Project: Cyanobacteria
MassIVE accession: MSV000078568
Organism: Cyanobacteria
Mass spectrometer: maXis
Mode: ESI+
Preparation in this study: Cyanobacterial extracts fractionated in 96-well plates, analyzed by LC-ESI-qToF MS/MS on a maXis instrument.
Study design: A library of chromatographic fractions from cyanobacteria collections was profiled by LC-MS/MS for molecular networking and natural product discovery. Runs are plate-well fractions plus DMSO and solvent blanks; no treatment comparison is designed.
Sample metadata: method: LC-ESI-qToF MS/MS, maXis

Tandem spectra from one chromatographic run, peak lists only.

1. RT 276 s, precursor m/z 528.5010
        Mass       RA [%]
=========================
     106.947           29
     127.036           31
     173.098           29
     173.127           29
     189.086           29
     214.178           45
     235.187           41
     241.158           30
     242.174           55
     243.176           48
     258.138           32
     264.167           30
     293.210           29
     345.199           29
     359.081           34
     364.311           29
     373.310           33
     395.292           29
     401.025           32
     406.218           36
     413.081           39
     447.161           32
     448.180           32
     449.255           40
     511.419           30
     514.294           36
     517.240           33
     526.275          100

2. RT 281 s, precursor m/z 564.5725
        Mass       RA [%]
=========================
     145.100           39
     186.106           46
     189.107           40
     210.143           37
     214.122           38
     236.124           40
     267.961           38
     279.153          100
     281.118           44
     288.919           38
     292.099           37
     293.086           40
     320.220           39
     321.171           75
     357.347           43
     391.208           85
     405.223           72
     406.220           66
     418.097           40
     422.266           38
     437.273           38
     438.252           50
     446.201           43
     449.269           37
     501.035           44
     532.343           43
     561.267           44
     562.268           38

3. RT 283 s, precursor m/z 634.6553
        Mass       RA [%]
=========================
     151.002            4
     156.137            6
     210.149            6
     224.162           22
     225.163            6
     232.128            9
     239.088          100
     240.090           15
     241.094            4
     246.148            8
     255.084            6
     265.103            6
     265.137            4
     352.172           22
     353.179            4
     354.179            4
     355.254            6
     366.186           31
     367.191            9
     377.237            9
     379.170           16
     397.181           37
     398.182            8
     479.272            8
     480.269            9
     481.269            4
     524.285            4
     632.388           12

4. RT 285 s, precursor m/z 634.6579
        Mass       RA [%]
=========================
     156.136           14
     182.153            4
     196.168            4
     210.147           11
     224.164           33
     232.130            7
     237.072            9
     239.087          100
     240.091           12
     241.094            4
     341.210            4
     350.159            4
     352.171           35
     353.172            6
     355.259            9
     365.203            7
     366.188           29
     367.194            8
     377.238            6
     379.171           18
     397.180           28
     398.186            6
     479.270           20
     480.279            4
     492.259            4
     506.272            9
     632.388           13
     634.652            4

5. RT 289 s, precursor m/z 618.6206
        Mass       RA [%]
=========================
     125.018            7
     142.121           15
     210.147           60
     211.149           10
     224.161           44
     225.166           15
     232.131           11
     237.071          100
     238.072           11
     239.087           44
     240.087           10
     309.201            8
     331.179           14
     332.153            7
     350.153           42
     352.168           10
     355.251           17
     364.171           25
     365.155            9
     365.186           12
     366.184           18
     377.238            9
     379.167           10
     383.162            8
     444.170            7
     477.259           10
     478.262           10
     479.273           13

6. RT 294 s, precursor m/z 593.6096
        Mass       RA [%]
=========================
     121.060            4
     142.122            6
     164.903            2
     169.085            2
     183.136            3
     194.126            4
     195.140            3
     197.078            4
     223.105            2
     223.129            2
     235.128           18
     236.134            2
     239.091            3
     240.094            3
     257.103            4
     275.115            2
     287.238            2
     291.193            2
     307.159            7
     308.150            2
     309.202          100
     310.163           20
     310.204           28
     311.166            3
     324.179           39
     325.173            7
     343.177            2
     575.358            2

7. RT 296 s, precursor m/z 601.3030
        Mass       RA [%]
=========================
     149.825           16
     210.148           74
     224.161          100
     235.124           24
     237.069           19
     309.093           17
     310.164           20
     311.163           24
     311.212           22
     312.175           18
     313.173           41
     314.176           40
     317.202           17
     326.194           37
     363.006           17
     365.152           20
     377.016           21
     394.081           22
     396.076           27
     436.092           66
     437.097           22
     438.087           19
     492.249           18
     521.084           21
     565.086           85
     566.088           18
     567.082           68
     568.079           20

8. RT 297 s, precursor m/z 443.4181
        Mass       RA [%]
=========================
     144.092           36
     180.890           36
     205.192           31
     217.145           35
     223.146           35
     227.108           33
     233.185           30
     235.191           34
     245.111           31
     257.108           31
     269.208           37
     270.149           29
     276.273           29
     278.102           28
     283.145           28
     291.190           31
     325.171           54
     333.179           32
     343.168           29
     376.234           34
     383.216          100
     384.229           28
     392.126           28
     395.237           38
     425.250           51
     440.249           39
     441.219           32
     441.259           37

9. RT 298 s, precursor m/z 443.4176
        Mass       RA [%]
=========================
     157.109           23
     163.030           21
     168.990           17
     171.032           16
     173.125           18
     183.139           16
     195.029           15
     236.062           22
     239.097           26
     253.128           22
     265.175           19
     271.242           16
     273.130           18
     282.038           17
     289.150           18
     296.076           20
     327.030           16
     339.163           15
     367.108           17
     383.220          100
     384.219           45
     385.175           16
     385.226           15
     401.227           35
     425.238           30
     426.248           20
     440.248           16
     441.253           24

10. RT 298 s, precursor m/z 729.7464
        Mass       RA [%]
=========================
     165.084            9
     232.080            8
     235.129           32
     236.134           11
     297.060            9
     301.215           10
     306.123            9
     309.202          100
     310.208           29
     312.939            8
     323.209           20
     324.198           13
     383.216           63
     384.221           23
     386.239            9
     413.174            8
     443.239           93
     444.240           42
     444.282            9
     444.326            8
     445.252           21
     447.140            9
     448.268            8
     461.251           12
     481.190            8
     511.292            8
     576.213            8
     715.242            8

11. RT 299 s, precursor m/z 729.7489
        Mass       RA [%]
=========================
     149.092            3
     150.093            3
     181.133            3
     183.144            3
     209.055            3
     235.129           19
     236.136            3
     269.215            3
     289.143            3
     309.202           86
     310.205           22
     311.203            5
     322.026            4
     323.199            4
     383.217           28
     384.222            4
     385.215            4
     390.263            6
     401.233            5
     423.261            3
     440.316            3
     441.297            5
     443.239          100
     444.242           19
     445.247            4
     461.246            9
     462.245            4
     484.263            4

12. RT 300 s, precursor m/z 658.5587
        Mass       RA [%]
=========================
     143.875           40
     155.105           70
     160.136           43
     193.030           39
     216.061           41
     229.077           51
     239.095           58
     257.098           43
     265.136           40
     280.086           46
     301.213           55
     309.205           66
     311.147           62
     360.183           39
     372.181           40
     375.199           57
     395.207           42
     446.169           43
     451.196           45
     463.210           46
     477.226           97
     506.201           46
     535.219           53
     555.253           45
     561.215           40
     579.264           71
     580.263           79
     607.256          100

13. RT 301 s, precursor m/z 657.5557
        Mass       RA [%]
=========================
     119.048           30
     155.107           31
     183.138           28
     235.126           29
     239.092           30
     253.131           36
     257.093           34
     309.200           28
     367.150           28
     371.103           38
     460.185           29
     461.244           29
     503.181           31
     504.186           33
     512.724           31
     518.222           32
     519.206           39
     533.217           37
     534.220           56
     541.248           31
     555.252           34
     561.221           31
     564.240           28
     579.261          100
     580.254           34
     607.253           86
     608.260           31
     654.419           31

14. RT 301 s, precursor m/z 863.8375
        Mass       RA [%]
=========================
     176.139            5
     323.195            7
     324.196            6
     355.224            5
     359.794            5
     361.188            6
     383.100            7
     383.217           60
     384.224           20
     418.066            5
     435.719            5
     441.280           10
     442.315            6
     443.241          100
     444.241           32
     445.242           10
     445.300            5
     448.266            7
     461.248           14
     484.259            5
     491.308            5
     576.228            5
     593.270            5
     633.252            6
     724.264            5
     724.382            5
     795.451            5
     825.055            6

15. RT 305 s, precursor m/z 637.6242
        Mass       RA [%]
=========================
     210.150            4
     211.063            6
     224.164           10
     225.165            4
     239.087           20
     240.087            4
     246.143            6
     255.077            6
     283.115            8
     350.159            5
     352.171            7
     355.177            6
     355.258            4
     366.186           13
     370.181            5
     379.170           16
     380.175            4
     383.185            4
     388.101            4
     397.181           27
     398.188            9
     399.185            4
     492.254            6
     506.272            5
     619.356            7
     634.402          100
     635.337            9
     635.406           55

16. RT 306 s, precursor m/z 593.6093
        Mass       RA [%]
=========================
     149.092            6
     155.085            6
     207.097           54
     208.097           11
     209.055            5
     210.014            6
     210.146           17
     211.153            6
     224.162           13
     230.089            7
     245.123            6
     282.154            5
     291.186            8
     305.038            7
     307.158           16
     307.210            6
     309.201          100
     310.161            8
     310.205           29
     312.174            9
     324.177           42
     325.176           10
     326.174            6
     356.153            5
     417.220            6
     432.282            5
     454.147            5
     465.132            6

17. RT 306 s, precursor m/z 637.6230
        Mass       RA [%]
=========================
     156.143            5
     210.147           13
     224.162           21
     225.109            5
     225.163            8
     229.077            5
     232.133            5
     239.087           22
     246.144            6
     265.105            6
     283.112           10
     352.174           12
     355.183           11
     366.184            7
     367.186            7
     379.173           35
     380.172            9
     397.182           47
     398.181           13
     399.185            5
     479.277            8
     492.255            6
     510.259            8
     525.280            6
     619.351           16
     634.403          100
     635.330           11
     635.407           52

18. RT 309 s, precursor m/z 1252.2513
        Mass       RA [%]
=========================
     158.992            4
     280.126            4
     298.165            4
     309.188            4
     315.188            4
     319.048            4
     360.187            4
     387.147            4
     392.685            5
     426.247            4
     459.208            4
     537.246            4
     559.268            4
     588.308            4
     634.403           50
     635.406           28
     637.367          100
     637.465            4
     638.373           35
     639.378           14
     640.376            4
     641.366            4
     643.397            4
     652.407            5
     655.373            4
     676.720            4
     678.345            4
     823.266            4

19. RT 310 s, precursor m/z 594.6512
        Mass       RA [%]
=========================
     155.105            2
     179.099            2
     189.993            2
     206.980            2
     207.097           56
     208.102            9
     210.148            7
     211.062            3
     211.153            2
     224.163           15
     225.168            3
     235.128            3
     307.155            4
     307.255            2
     309.147            2
     309.202          100
     310.159            3
     310.206           15
     311.204            5
     324.180            4
     325.168            4
     343.170            2
     354.129            2
     371.256            2
     445.778            3
     479.261            2
     574.361            2
     576.204            3

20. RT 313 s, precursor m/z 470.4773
        Mass       RA [%]
=========================
     106.069           34
     108.878           34
     117.067           34
     133.022           36
     143.084           41
     144.092           41
     145.099           44
     156.090           41
     159.115           67
     176.104           37
     205.126           43
     226.167           42
     253.193           35
     279.101           51
     295.203          100
     313.044           42
     315.079           44
     320.157           40
     335.857           37
     337.965           41
     342.715           34
     383.061           34
     399.242           42
     404.267           38
     411.268           50
     431.186           35
     442.172           34
     454.291           38

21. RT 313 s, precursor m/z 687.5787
        Mass       RA [%]
=========================
     120.988           42
     163.042           51
     337.179           41
     357.213           57
     361.178           49
     373.160           40
     432.232           55
     433.217           59
     441.226           67
     479.240           47
     482.274           51
     493.095           42
     537.239           59
     545.691           40
     552.279           42
     556.284           68
     569.276           58
     583.292           56
     585.281           47
     600.290          100
     609.269           91
     610.263           66
     627.279           57
     629.282           54
     641.308           45
     668.314           56
     669.296           80
     671.285           59

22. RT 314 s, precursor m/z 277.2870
        Mass       RA [%]
=========================
      92.942            8
     119.085            6
     123.116            8
     133.103            6
     141.957            8
     147.116            6
     157.101            7
     161.094            6
     161.130           17
     165.022            6
     165.086            6
     167.087            6
     175.113            6
     179.037            6
     179.183            7
     181.096            7
     183.064            6
     195.097          100
     196.099            6
     197.015            6
     197.089            7
     205.124            9
     215.199            8
     226.120            7
     233.075            7
     236.092            8
     238.997            6
     275.198           10

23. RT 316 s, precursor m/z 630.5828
        Mass       RA [%]
=========================
     125.029            8
     154.086            6
     156.132            6
     196.170            6
     198.112            6
     224.163           27
     229.074            6
     238.084            6
     239.055            6
     239.088          100
     240.088            7
     246.141           12
     255.133            6
     265.150            6
     266.139            6
     282.202            8
     351.155            6
     352.174           12
     362.131            6
     366.186           53
     379.159            8
     469.275            8
     479.275           11
     480.287            6
     544.252            8
     545.270            9
     551.042            6
     628.425            7

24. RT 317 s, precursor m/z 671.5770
        Mass       RA [%]
=========================
     271.099           22
     294.118           24
     336.253           24
     339.244           22
     340.227           26
     363.184           22
     384.422           22
     456.253           30
     493.233           31
     497.290           22
     503.785           24
     510.839           26
     511.223           24
     516.164           22
     529.197           30
     537.238           35
     555.277           25
     561.290           24
     565.250           30
     583.293           30
     593.276          100
     594.274           53
     595.289           32
     612.288           22
     625.300           29
     639.273           29
     640.282           29
     653.286           37

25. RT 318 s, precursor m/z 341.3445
        Mass       RA [%]
=========================
     131.093           12
     134.093           11
     135.074           20
     143.091           12
     166.999           11
     169.105           14
     171.115           12
     175.136           12
     199.065           11
     215.103           12
     216.029           13
     224.123           13
     235.079           12
     267.120           11
     272.145           11
     283.202           12
     292.043           12
     305.090           12
     308.136           13
     310.179           13
     311.667           13
     320.159           12
     323.194           97
     323.652           16
     324.198           34
     338.211           13
     339.190          100
     339.246           27

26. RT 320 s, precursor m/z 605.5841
        Mass       RA [%]
=========================
     130.090           19
     139.082           20
     194.083           19
     210.150           23
     212.105           19
     224.075           20
     224.160           36
     226.098           62
     264.126           22
     280.160           25
     309.212           20
     310.196           29
     324.191           19
     341.053           21
     365.156          100
     367.184           20
     378.248           21
     421.147           24
     423.110           20
     439.803           20
     500.596           22
     526.157           23
     527.893           21
     534.538           21
     545.349           28
     563.355           23
     564.363           33
     583.732           20

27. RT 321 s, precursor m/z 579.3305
        Mass       RA [%]
=========================
      70.925           37
     205.007           45
     210.147           35
     224.159           54
     229.101           34
     262.048           37
     278.029           39
     279.218           35
     341.207           36
     348.052           41
     357.165           40
     360.104           35
     374.140           42
     381.183           43
     391.033          100
     408.092           53
     408.124           45
     412.213           38
     421.116           40
     429.124           35
     450.108           84
     455.247           36
     478.083           41
     501.113           38
     505.340           38
     531.341           43
     538.081           39
     577.373           44

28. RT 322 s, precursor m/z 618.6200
        Mass       RA [%]
=========================
      88.957            9
     130.042            9
     142.120           15
     168.820           10
     190.996           10
     196.163           13
     210.146           36
     224.163          100
     225.074           11
     225.167           31
     232.128           16
     237.071           51
     238.074           19
     239.087           24
     246.145           12
     278.826           10
     350.156           20
     351.158           16
     355.260           21
     365.154           12
     377.245           17
     379.169           68
     396.318           10
     477.255           12
     484.408           10
     492.259           11
     521.812           10
     564.080           10

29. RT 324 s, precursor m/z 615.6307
        Mass       RA [%]
=========================
     167.092            7
     210.148           30
     211.148            7
     224.163          100
     225.163           13
     237.071           17
     246.147            8
     247.112            8
     263.167           17
     301.214            8
     312.174           22
     317.210            8
     318.239           13
     326.162           17
     326.195           22
     350.153           18
     355.250           11
     359.154            8
     377.234           13
     378.195            8
     379.168           14
     385.260            7
     440.284            8
     457.130            8
     477.256           11
     526.719            9
     595.445            7
     613.338            9

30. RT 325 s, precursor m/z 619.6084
        Mass       RA [%]
=========================
     125.065           26
     153.073           24
     175.108           25
     196.131           24
     209.050           26
     210.149           80
     211.095           25
     211.151           65
     224.163           84
     237.072           61
     250.142           37
     264.149           25
     265.104           45
     276.035           26
     350.152           59
     355.260           29
     367.190           37
     377.233           41
     378.178           37
     379.171          100
     380.173           36
     383.165           41
     452.131           31
     479.259           32
     479.725           25
     506.273           26
     617.067           25
     617.290           25

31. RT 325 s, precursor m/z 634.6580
        Mass       RA [%]
=========================
     103.060           22
     125.021           22
     169.086           25
     180.051           21
     198.062           20
     210.147           58
     224.161           47
     226.089           24
     237.072           73
     239.089          100
     255.083           41
     263.173           21
     264.075           19
     291.164           23
     342.908           20
     352.174           22
     355.253           30
     364.164           35
     366.185           84
     367.187           21
     368.207           21
     397.181           40
     470.785           22
     479.267           26
     556.760           20
     577.189           20
     598.142           21
     632.385           96

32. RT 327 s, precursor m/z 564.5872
        Mass       RA [%]
=========================
     133.984            8
     145.107            9
     155.065           18
     185.129            8
     210.147          100
     211.109            7
     211.150            7
     212.142            7
     225.101            7
     225.173            8
     226.947            7
     238.880            8
     239.058            7
     250.140            7
     257.127            7
     268.148            9
     269.146            7
     322.177            9
     360.130            9
     367.188            7
     395.241            7
     420.715            8
     427.082            8
     432.241            9
     446.127            9
     471.251            7
     494.184            7
     562.330           18

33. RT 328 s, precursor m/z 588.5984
        Mass       RA [%]
=========================
     154.009            9
     155.090            7
     155.110            8
     166.121           10
     197.078           10
     210.147           14
     224.164            8
     248.124           30
     249.124           19
     252.123            8
     262.138            8
     263.164           10
     269.123            7
     289.147            7
     310.165            8
     320.147            8
     346.217            7
     348.177            7
     362.192          100
     363.198           26
     364.191           20
     368.218            7
     413.178            8
     475.271           23
     476.273           14
     488.306           14
     490.281           12
     520.222            7

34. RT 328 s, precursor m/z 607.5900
        Mass       RA [%]
=========================
     145.162            8
     156.137           11
     165.125            8
     210.145            8
     273.081            9
     275.100            8
     281.153           11
     282.168            8
     310.163           41
     311.163           11
     324.178           16
     324.219            8
     326.189           12
     326.218            9
     365.155           53
     366.161           15
     383.186            8
     395.200           20
     396.219            8
     413.214           12
     423.192           11
     451.147            9
     469.546            8
     511.338            8
     525.701            8
     545.349           41
     546.334            9
     605.341          100

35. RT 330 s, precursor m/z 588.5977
        Mass       RA [%]
=========================
      99.077            5
     166.121            5
     167.128            7
     180.133            5
     182.147            5
     197.070            5
     208.130            7
     210.152            6
     224.164           16
     225.161            5
     248.124           50
     249.123            7
     250.139            9
     252.120            5
     320.150            8
     362.193          100
     363.195           16
     364.203            5
     386.179            5
     401.074            5
     461.266            7
     464.155            5
     475.275           12
     476.282           12
     488.303            7
     492.424            5
     501.010            5
     547.318            5

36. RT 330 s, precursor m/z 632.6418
        Mass       RA [%]
=========================
     114.991           16
     210.144           34
     224.161           50
     225.166           29
     236.230           16
     237.072          100
     238.075           17
     239.086           93
     246.149           31
     250.138           14
     253.063           24
     278.145           14
     282.165           16
     283.122           16
     318.263           15
     350.156           77
     352.173           23
     355.287           14
     364.172           24
     366.186           36
     379.225           16
     479.277           14
     507.529           14
     549.212           14
     565.143           16
     625.719           17
     630.201           16
     630.336           22

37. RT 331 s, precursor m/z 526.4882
        Mass       RA [%]
=========================
     194.035           19
     205.069           50
     248.131           20
     265.092          100
     266.096           31
     271.141           20
     280.123           19
     306.123           25
     316.151           23
     319.138           21
     321.138           20
     323.152           19
     338.118           27
     358.153           23
     359.168           27
     373.172           47
     376.173           35
     388.170           58
     426.226           44
     448.249           30
     449.246           23
     454.218           23
     466.253           62
     467.258           31
     508.260           61
     509.276           30
     524.217           54
     524.339           20

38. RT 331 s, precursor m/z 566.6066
        Mass       RA [%]
=========================
     134.090            9
     140.956            9
     152.067           13
     158.053            8
     161.100           11
     167.102            8
     169.008           10
     170.117            9
     179.040            8
     196.131           11
     198.005            9
     207.023           10
     210.148          100
     211.147           20
     212.125            9
     224.163           51
     229.107            9
     237.112            9
     253.075            8
     311.884            9
     318.263            8
     322.193            9
     430.914            9
     450.312            9
     502.668           10
     518.340            8
     562.903            8
     564.363           28

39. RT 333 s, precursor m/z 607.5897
        Mass       RA [%]
=========================
     156.137           11
     197.080            6
     210.152           12
     282.168            7
     301.246           22
     310.162          100
     311.167           16
     312.170            7
     324.180           55
     325.181           11
     365.153           24
     378.209            6
     395.205           49
     413.209           11
     457.200            5
     458.207            7
     467.758            6
     504.159            5
     543.834            5
     545.344           96
     546.348           30
     547.345           15
     563.352           14
     564.353            5
     578.360            6
     604.338           10
     605.339          100
     605.434            7

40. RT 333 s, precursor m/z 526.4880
        Mass       RA [%]
=========================
     192.061           20
     201.783           14
     205.072           40
     222.073           19
     265.091          100
     266.091           39
     277.210           13
     294.159           13
     299.151           19
     316.148           15
     319.133           15
     342.167           20
     348.143           20
     349.170           15
     352.125           14
     359.166           42
     360.180           23
     376.166           26
     388.174           21
     389.173           17
     414.180           25
     415.180           22
     426.268           14
     448.239           20
     466.255           40
     483.133           16
     508.265           46
     510.270           16

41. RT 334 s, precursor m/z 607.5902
        Mass       RA [%]
=========================
     156.136            6
     197.080            3
     224.161            7
     301.248            3
     310.164           18
     311.166            4
     324.180           31
     325.184            6
     332.225            4
     365.153            9
     366.150            3
     377.197            3
     395.203           25
     396.207           11
     413.215            7
     414.219            3
     457.199            6
     467.258            3
     545.345          100
     546.350           40
     547.354            7
     548.361            3
     561.306            3
     563.354           24
     564.357            7
     578.385            3
     604.331            6
     605.341           28

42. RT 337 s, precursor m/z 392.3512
        Mass       RA [%]
=========================
     149.023          100
     151.058           54
     162.969           51
     163.040           54
     178.040           46
     187.143           45
     194.113           53
     203.057           60
     209.087           49
     212.151           54
     239.175           57
     263.154           47
     286.210           69
     302.019           48
     314.176           52
     318.160           67
     333.161           58
     339.232           63
     345.188           52
     347.187           55
     349.171           57
     350.037           47
     350.160           43
     352.296           45
     355.159           42
     372.234           53
     381.151           43
     390.258           43

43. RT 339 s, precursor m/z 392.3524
        Mass       RA [%]
=========================
     125.979           71
     149.020           75
     155.852           68
     159.110           82
     170.016           69
     170.925           72
     172.989           62
     218.987           66
     245.145           58
     247.087           78
     291.126           58
     292.213           69
     295.310           68
     298.113           75
     309.937           74
     310.691           71
     314.148           62
     315.185           69
     323.911           71
     327.159           69
     327.173           65
     341.115           80
     347.684           58
     349.174           68
     351.164           80
     355.185           60
     367.676           62
     390.255          100

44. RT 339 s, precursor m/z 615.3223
        Mass       RA [%]
=========================
     100.108            7
     182.116           10
     182.155            9
     210.109           14
     210.147           60
     211.152           14
     224.163          100
     225.167           27
     226.172            9
     237.068            7
     312.171            7
     326.191            7
     337.209           21
     353.207            7
     355.253           13
     379.177           10
     380.166            8
     404.233           11
     408.097           10
     450.109           22
     450.293            9
     452.105           10
     463.275            7
     578.381           45
     579.099           50
     579.384           28
     581.095           12
     613.364           11

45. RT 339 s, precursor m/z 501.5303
        Mass       RA [%]
=========================
     155.083           42
     192.015           46
     202.089           36
     229.019           35
     229.173           34
     261.056           46
     287.086           39
     301.117           34
     309.177           43
     311.150           41
     317.667           33
     365.181           43
     369.247           68
     375.172           42
     376.268           35
     380.895           32
     388.242          100
     389.265           77
     390.276           36
     392.202           43
     397.253           39
     398.174           35
     404.896           32
     407.137           31
     430.931           35
     458.232           34
     477.165           31
     498.279           31

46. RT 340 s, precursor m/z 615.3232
        Mass       RA [%]
=========================
      96.044            8
     142.117            6
     152.071            8
     210.110           10
     210.147           62
     211.149            9
     224.164          100
     225.166           16
     237.069           12
     246.146            6
     253.067           12
     337.208           11
     355.256            6
     391.035           14
     408.096           12
     450.110           35
     450.303            6
     451.108            6
     452.102           10
     463.276            7
     535.106            8
     578.378           31
     579.098           55
     579.379           15
     580.102           24
     581.097           21
     582.099            6
     595.101            7

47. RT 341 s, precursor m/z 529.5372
        Mass       RA [%]
=========================
     142.076           14
     166.016           17
     187.037           13
     190.095           17
     212.044           14
     213.047           14
     292.179           15
     307.088           13
     311.389           17
     340.230           15
     342.244           14
     358.234          100
     359.238           23
     369.150           20
     376.168           13
     388.150           17
     422.243           17
     431.211           13
     434.316           15
     455.251           15
     466.254           14
     479.062           13
     481.434           14
     482.228           14
     484.828           13
     488.243           17
     489.233           21
     526.273           46

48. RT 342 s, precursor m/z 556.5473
        Mass       RA [%]
=========================
     121.100           36
     125.100           36
     165.002           29
     212.165           41
     212.981           29
     213.056           36
     235.069           31
     286.309           36
     287.120           29
     288.068           34
     289.146           33
     327.692           34
     354.117           29
     357.134           32
     372.204           29
     387.185           29
     420.694           29
     423.049           35
     428.304           29
     435.312           30
     479.158           29
     496.306          100
     499.737           33
     511.238           29
     512.287           30
     517.706           31
     535.200           30
     537.486           34

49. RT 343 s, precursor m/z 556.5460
        Mass       RA [%]
=========================
     113.060           24
     133.064           23
     183.099           24
     185.151           28
     190.015           25
     200.118           23
     308.251           37
     313.845           24
     313.880           26
     317.667           28
     321.106           24
     325.173           24
     346.702           23
     351.174           28
     357.236           23
     387.189           24
     397.306           23
     425.082           29
     434.275           30
     443.282           39
     469.740           23
     486.271           25
     486.938           24
     495.126           24
     496.300          100
     497.300           31
     511.199           24
     518.169           26

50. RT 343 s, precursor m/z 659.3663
        Mass       RA [%]
=========================
     124.026           12
     193.989           13
     207.161           12
     211.150           22
     248.029           13
     264.062           19
     317.192           14
     380.073           16
     382.052           35
     383.057           12
     384.038           13
     392.213           13
     396.829           12
     429.248           14
     432.977           18
     452.127          100
     453.128           36
     454.125           38
     455.124           34
     509.688           14
     579.409           13
     585.113           12
     613.387           14
     620.049           12
     621.039           18
     623.128           41
     624.128           13
     625.123           21

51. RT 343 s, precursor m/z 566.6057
        Mass       RA [%]
=========================
     146.014            6
     152.073            9
     153.127            6
     166.088            5
     168.096            5
     170.099            5
     196.131           58
     197.134            8
     200.176            5
     210.146          100
     211.152           27
     216.111            6
     223.064            5
     224.162           27
     254.143            5
     268.031            5
     278.222            6
     293.203            5
     317.189            6
     362.139            6
     371.253           10
     374.130            5
     387.252            5
     389.028            5
     419.160            5
     435.242            5
     514.240            5
     563.111            6
